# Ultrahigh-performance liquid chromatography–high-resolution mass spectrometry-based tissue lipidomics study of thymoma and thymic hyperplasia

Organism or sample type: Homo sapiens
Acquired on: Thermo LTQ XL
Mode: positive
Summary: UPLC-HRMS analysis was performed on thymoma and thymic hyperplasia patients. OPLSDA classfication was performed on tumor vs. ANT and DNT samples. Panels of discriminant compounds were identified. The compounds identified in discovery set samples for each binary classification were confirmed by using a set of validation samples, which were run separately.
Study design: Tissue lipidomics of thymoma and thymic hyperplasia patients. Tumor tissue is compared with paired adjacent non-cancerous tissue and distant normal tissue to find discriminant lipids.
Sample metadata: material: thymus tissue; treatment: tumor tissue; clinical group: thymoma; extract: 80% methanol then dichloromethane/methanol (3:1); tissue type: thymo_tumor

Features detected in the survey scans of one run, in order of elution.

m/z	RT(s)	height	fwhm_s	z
121.122	5	8.5e4	4	-
121.122	15	9.6e4	12	-
118.086	15	9.4e4	5	-
452.384	18	1.3e4	22	-
332.331	22	1.8e4	22	-
384.360	24	1.6e4	8	-
382.332	25	2.7e4	6	-
330.337	25	1.8e4	26	-
767.688	26	4.8e4	5	1
412.378	26	2.4e4	5	-
675.676	26	1.8e4	5	-
137.045	27	6.1e4	4	-
789.669	27	2.1e4	4	-
522.200	27	2.8e4	6	-
218.139	28	9.4e4	7	-
358.201	28	6.1e4	6	1
432.279	28	2.2e4	5	-
344.227	29	4.0e4	5	-
128.018	29	3.7e4	6	-
241.155	29	2.8e4	12	-
527.156	29	2.5e4	5	-
284.099	29	2.1e4	10	-
338.329	29	2.1e4	8	-
393.208	29	2.0e4	4	-
130.050	30	1.2e5	14	-
169.059	30	1.2e5	7	-
291.070	30	1.2e5	6	-
182.081	30	1.2e5	7	-
305.157	30	7.6e4	4	-
191.040	30	5.5e4	5	-
136.048	30	4.7e4	7	-
261.131	30	3.6e4	4	-
273.494	30	3.3e4	11	-
388.253	30	2.9e4	6	-
265.112	30	2.8e4	9	-
245.180	30	2.7e4	4	-
300.202	30	2.4e4	7	-
524.803	30	2.1e4	13	-
257.117	30	2.0e4	6	-
176.041	30	1.8e4	4	-
453.208	31	1.2e5	6	-
258.900	31	8.0e4	5	-
497.234	31	7.5e4	6	-
247.202	31	5.4e4	5	-
243.918	31	3.8e4	4	-
232.898	31	3.6e4	4	-
205.097	31	3.4e4	10	-
207.207	31	3.1e4	5	-
453.214	31	3.0e4	14	-
259.893	31	2.7e4	6	-
130.086	31	2.5e4	14	-
966.214	31	2.3e4	15	-
166.084	31	2.2e4	6	-
585.286	31	2.2e4	9	-
354.994	31	1.7e4	6	-
265.213	31	1.6e4	4	-
135.003	32	1.1e5	5	-
182.058	32	8.5e4	4	-
192.024	32	6.6e4	8	-
248.871	32	4.1e4	4	-
196.984	32	4.0e4	6	-
192.015	32	3.6e4	3	-
180.883	32	2.9e4	4	-
136.048	32	2.8e4	7	-
541.260	32	2.8e4	8	-
229.980	32	2.5e4	5	-
176.128	32	2.4e4	8	-
172.031	32	2.1e4	5	-
303.913	32	1.9e4	5	-
215.070	32	1.6e4	5	-
207.999	33	1.1e5	8	-
207.015	33	1.1e5	7	-
104.102	33	9.9e4	8	-
135.003	33	9.5e4	7	-
185.032	33	8.6e4	5	-
409.188	33	5.4e4	7	-
542.212	33	4.8e4	3	-
365.162	33	3.9e4	7	-
264.845	33	3.8e4	4	-
104.122	33	3.7e4	8	-
426.147	33	3.5e4	10	-
242.080	33	3.4e4	6	-
104.060	33	2.9e4	6	-
120.102	33	2.9e4	4	-
207.989	33	1.8e4	4	-
270.092	33	1.8e4	6	-
192.910	33	1.7e4	4	-
265.957	33	1.7e4	4	-
104.134	33	1.6e4	6	-
618.384	33	1.5e4	5	-
491.281	34	6.3e4	5	-
409.161	34	6.2e4	6	1
206.886	34	5.5e4	6	-
223.972	34	5.3e4	9	-
274.874	34	5.1e4	5	-
269.921	34	4.8e4	5	-
242.925	34	3.7e4	6	-
192.999	34	2.2e4	5	-
108.948	34	2.1e4	4	-
454.211	34	1.9e4	10	-
342.861	34	1.9e4	6	-
266.842	34	1.9e4	3	-
149.993	34	1.8e4	6	-
302.926	34	1.8e4	3	-
422.309	34	1.7e4	8	-
229.155	34	1.5e4	6	-
370.968	34	1.5e4	4	-
547.112	34	1.4e4	15	-
124.922	35	8.4e4	7	-
570.245	35	5.6e4	4	1
437.200	35	4.9e4	8	-
405.216	35	4.2e4	9	-
614.270	35	4.2e4	4	-
222.988	35	4.1e4	7	-
262.238	35	3.5e4	10	-
566.224	35	3.0e4	5	-
551.275	35	2.4e4	7	-
102.055	35	2.1e4	16	-
548.285	35	2.0e4	10	-
266.152	35	1.5e4	4	-
811.307	35	1.2e5	5	1
166.951	35	6.1e4	6	-
576.324	35	3.8e4	11	-
290.847	35	2.6e4	7	-
504.257	35	2.3e4	4	-
476.263	35	1.9e4	6	-
315.501	35	1.5e4	14	-
192.015	35	1.2e4	3	-
133.060	36	1.1e5	11	-
576.315	36	1.1e5	8	1
198.097	36	7.1e4	12	-
104.070	36	6.6e4	19	-
811.321	36	5.9e4	5	1
312.230	36	5.7e4	5	-
384.308	36	4.7e4	7	-
546.304	36	3.2e4	7	-
454.156	36	3.1e4	7	-
530.273	36	2.8e4	9	-
113.293	36	2.6e4	9	-
288.138	36	2.5e4	7	-
799.872	36	2.5e4	18	-
425.125	36	2.4e4	5	-
754.486	36	2.2e4	4	-
148.080	36	2.0e4	12	-
198.178	36	1.6e4	15	-
532.290	36	1.5e4	7	-
105.042	36	1.2e4	8	-
770.459	37	1.1e5	6	1
283.742	37	8.3e4	16	-
290.269	37	8.2e4	13	-
438.195	37	6.7e4	7	-
710.458	37	5.9e4	6	1
870.372	37	5.8e4	7	-
275.271	37	5.7e4	5	-
274.300	37	5.2e4	10	-
547.104	37	4.5e4	10	-
318.312	37	4.5e4	4	-
454.183	37	3.4e4	10	-
429.428	37	3.3e4	4	-
546.280	37	3.1e4	8	-
562.262	37	3.0e4	6	-
710.470	37	2.8e4	6	-
771.473	37	2.7e4	6	-
842.341	37	2.6e4	8	-
444.307	37	2.5e4	6	-
318.283	37	2.3e4	9	-
618.325	37	2.3e4	10	-
456.176	37	2.2e4	5	-
660.444	37	1.7e4	8	-
851.396	37	1.6e4	4	-
241.556	37	1.6e4	13	-
589.204	37	1.5e4	10	-
198.016	37	1.5e4	15	-
1142.314	37	1.3e4	6	-
726.432	38	3.1e4	5	-
406.352	38	2.7e4	8	-
453.131	38	2.7e4	7	-
618.376	38	1.8e4	11	-
453.234	38	1.7e4	5	-
846.439	39	6.2e4	5	1
391.352	39	6.0e4	8	-
453.191	39	5.0e4	9	-
244.264	39	3.3e4	9	-
540.305	40	7.0e4	10	1
644.450	40	6.4e4	7	1
304.300	40	3.6e4	12	-
397.269	40	2.7e4	9	-
432.220	40	2.1e4	8	-
108.061	40	1.7e4	7	-
200.237	40	1.5e4	4	-
308.091	40	1.5e4	16	-
488.300	40	1.2e4	6	-
286.311	41	1.3e5	6	1
274.254	41	8.3e4	11	-
432.225	41	7.4e4	10	1
275.284	41	6.9e4	8	-
318.293	41	6.3e4	7	-
274.297	41	5.6e4	8	-
291.272	41	1.4e4	7	-
316.285	42	1.2e5	6	1
345.204	42	1.1e5	5	1
256.264	42	8.2e4	6	-
246.153	42	4.2e4	7	-
384.287	42	1.9e4	4	-
186.222	42	1.7e4	6	-
260.169	42	7.9e4	6	-
435.155	42	2.3e4	4	-
471.132	42	1.7e4	5	-
450.203	42	1.5e4	5	-
307.248	42	1.3e4	4	-
324.274	43	1.0e5	6	-
263.222	43	8.0e4	5	-
641.364	43	2.9e4	5	-
199.967	43	2.4e4	8	-
750.433	43	2.2e4	7	-
836.505	43	2.0e4	8	1
294.243	43	1.7e4	10	-
748.416	43	1.4e4	7	-
148.064	43	1.3e4	10	-
483.247	43	1.2e4	7	-
638.328	44	8.2e4	7	1
188.176	44	8.1e4	15	-
397.200	44	2.2e4	8	-
236.222	44	1.9e4	4	-
639.342	44	1.5e4	6	-
664.461	44	1.4e4	6	-
341.243	44	1.2e4	4	-
553.312	45	1.1e5	6	1
597.338	45	6.6e4	5	1
274.185	45	3.8e4	6	-
258.280	45	3.6e4	6	-
314.342	45	3.3e4	8	-
422.325	45	3.2e4	6	-
620.435	45	3.2e4	7	1
396.310	45	2.5e4	8	-
464.335	45	2.0e4	5	-
440.336	45	1.8e4	4	-
328.357	45	1.6e4	5	-
270.244	45	1.6e4	8	-
621.302	45	1.4e4	8	-
854.590	45	1.3e4	4	-
376.320	45	1.2e4	4	-
576.409	46	6.8e4	6	1
568.338	46	6.5e4	6	1
506.252	46	3.5e4	4	-
810.555	46	2.4e4	5	-
390.335	46	1.5e4	5	-
286.274	46	1.3e4	6	-
316.321	47	1.2e5	5	1
368.425	47	1.0e5	4	1
722.502	47	4.3e4	6	1
341.316	47	3.2e4	8	-
699.405	47	2.8e4	4	1
743.431	47	2.3e4	4	-
548.296	47	2.3e4	5	-
449.286	47	2.1e4	5	-
318.241	47	2.1e4	7	-
526.311	47	2.0e4	4	-
640.343	47	1.9e4	6	-
466.351	47	1.8e4	6	-
766.543	47	1.7e4	5	-
401.315	47	1.6e4	8	-
787.457	47	1.6e4	5	-
205.086	47	1.3e4	7	-
361.234	47	1.3e4	5	-
526.291	48	9.7e4	6	1
405.260	48	4.3e4	5	-
354.336	48	4.1e4	7	1
655.379	48	3.6e4	5	-
766.528	48	3.2e4	6	1
384.311	48	2.9e4	7	-
611.353	48	2.9e4	5	-
570.354	48	2.7e4	7	1
428.336	48	2.6e4	7	-
468.306	48	2.0e4	5	-
472.361	48	1.8e4	6	-
199.973	48	1.8e4	10	-
392.315	48	1.6e4	8	-
364.260	48	1.4e4	11	-
332.331	48	1.4e4	10	-
582.293	48	1.3e4	5	-
383.277	48	1.2e4	4	-
441.187	48	1.2e4	5	-
590.424	49	8.8e4	5	1
329.209	49	8.8e4	5	-
418.388	49	8.0e4	5	1
678.476	49	7.7e4	5	1
494.323	49	7.5e4	6	1
634.450	49	7.1e4	7	1
284.295	49	4.5e4	8	-
558.293	49	4.2e4	5	1
714.491	49	2.7e4	5	-
320.256	49	2.4e4	10	-
352.306	49	2.0e4	7	-
562.317	49	1.6e4	7	-
340.230	49	1.6e4	5	-
429.239	49	1.3e4	12	-
403.232	49	1.2e4	5	-
546.398	50	8.2e4	5	1
436.187	50	6.6e4	5	-
468.367	50	6.2e4	5	1
343.332	50	6.0e4	7	-
291.253	50	4.1e4	6	-
247.227	50	3.2e4	5	-
530.285	50	2.3e4	6	1
285.183	50	1.8e4	5	-
534.283	50	1.7e4	5	-
492.366	50	1.6e4	5	-
116.143	50	1.6e4	24	-
542.320	50	1.5e4	9	-
264.254	50	8.8e4	5	-
478.292	50	8.1e4	6	1
502.372	50	7.0e4	6	1
298.347	50	4.6e4	5	-
524.297	50	4.5e4	7	1
683.627	50	2.2e4	5	-
567.327	50	1.9e4	7	-
479.275	50	1.7e4	5	-
523.301	50	1.6e4	5	-
450.357	51	9.6e4	6	1
458.346	51	4.6e4	6	1
414.320	51	4.1e4	5	-
576.330	51	3.9e4	5	1
444.403	51	3.8e4	6	1
264.066	51	3.6e4	21	-
370.295	51	2.9e4	5	-
569.228	51	2.7e4	5	1
528.306	51	2.3e4	6	-
634.371	51	2.2e4	5	-
644.492	51	2.1e4	5	-
600.466	51	2.0e4	7	1
282.279	51	1.9e4	8	-
412.377	51	1.3e4	29	-
590.328	51	1.3e4	7	-
681.493	51	1.3e4	5	-
476.373	52	8.6e4	5	1
502.314	52	8.0e4	5	1
423.306	52	7.1e4	10	-
523.244	52	6.4e4	5	1
352.230	52	2.0e4	5	-
528.328	52	2.0e4	7	-
616.344	52	1.5e4	6	-
511.301	52	1.5e4	11	-
287.222	52	1.4e4	5	-
324.290	52	1.4e4	12	-
658.508	52	1.3e4	6	-
221.060	52	1.2e4	11	-
302.215	53	5.8e4	5	-
556.440	53	2.7e4	7	1
242.285	53	2.6e4	7	-
392.292	53	1.8e4	5	-
424.300	53	1.6e4	15	-
368.352	53	1.2e4	5	-
336.326	54	4.9e4	6	1
468.389	54	4.9e4	6	1
512.414	54	4.2e4	7	1
674.461	54	3.5e4	5	1
497.357	54	2.4e4	5	-
695.391	54	1.8e4	5	-
526.408	54	1.8e4	5	1
384.356	54	1.5e4	10	-
384.337	54	1.4e4	21	-
480.156	54	1.2e4	5	-
103.131	54	1.2e4	16	-
518.321	55	8.8e4	4	1
286.311	55	4.9e4	8	1
326.305	55	3.4e4	6	1
560.310	55	2.4e4	5	-
390.276	55	2.3e4	5	-
478.323	55	2.3e4	4	-
312.326	55	2.2e4	6	-
572.370	55	2.1e4	6	1
295.274	55	2.0e4	5	-
614.481	55	1.8e4	5	-
124.086	55	1.6e4	6	-
524.332	55	1.2e4	5	-
380.337	56	7.4e4	5	-
424.363	56	5.4e4	5	1
570.455	56	2.7e4	6	1
991.668	56	2.1e4	5	1
384.335	56	1.4e4	14	-
462.297	56	1.4e4	5	-
526.430	57	4.1e4	6	1
414.357	57	3.5e4	5	1
478.388	57	3.3e4	7	1
386.353	57	3.1e4	16	-
496.393	57	2.2e4	5	-
198.101	57	2.2e4	5	-
496.285	57	1.2e4	5	-
254.248	58	7.4e4	6	1
482.404	58	4.7e4	5	1
533.502	58	4.2e4	6	1
531.272	58	3.5e4	11	-
446.419	58	1.6e4	6	-
533.430	59	8.4e4	6	1
438.378	59	4.9e4	6	1
292.285	59	3.8e4	6	-
328.321	59	2.7e4	5	-
174.160	60	4.7e4	26	-
263.237	60	2.3e4	7	-
